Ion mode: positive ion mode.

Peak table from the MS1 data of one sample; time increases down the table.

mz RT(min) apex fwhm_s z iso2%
538.756 4.16 3.6e4 2 - -
634.216 4.16 3.3e4 2 - -
530.901 4.16 3.3e4 2 - -
937.566 4.16 3.2e4 1 - -
937.814 4.16 3.2e4 1 - -
560.337 4.16 3.1e4 1 - -
628.863 4.16 3.0e4 1 - -
535.321 4.16 2.6e4 2 - -
459.279 4.16 2.2e4 4 - -
634.724 4.17 6.6e4 2 - -
752.674 4.17 6.4e4 2 - -
549.919 4.17 6.2e4 2 1 -
550.485 4.17 5.7e4 2 - -
623.390 4.17 5.1e4 1 - -
762.272 4.17 5.1e4 2 - -
635.073 4.17 5.0e4 2 - -
544.336 4.17 4.9e4 2 - -
762.870 4.17 4.7e4 2 - -
754.061 4.17 4.7e4 2 - -
936.331 4.17 4.4e4 2 - -
936.580 4.17 4.4e4 2 - -
639.719 4.17 4.1e4 2 3 -
626.205 4.17 4.1e4 2 2 -
541.762 4.17 3.8e4 2 - -
767.469 4.17 3.7e4 8 - -
752.470 4.17 3.6e4 2 - -
550.069 4.17 2.9e4 2 - -
633.208 4.17 2.8e4 1 - -
947.837 4.17 2.7e4 1 - -
545.616 4.17 2.7e4 1 - -
635.556 4.17 6.6e4 2 - -
761.476 4.17 6.4e4 2 - -
550.623 4.17 6.3e4 2 - -
549.773 4.17 6.3e4 2 - -
640.218 4.17 6.2e4 2 1 -
642.074 4.17 5.5e4 2 - -
770.283 4.17 5.2e4 2 - -
556.625 4.17 5.2e4 2 - -
643.722 4.17 5.1e4 3 - -
550.770 4.17 5.1e4 2 - -
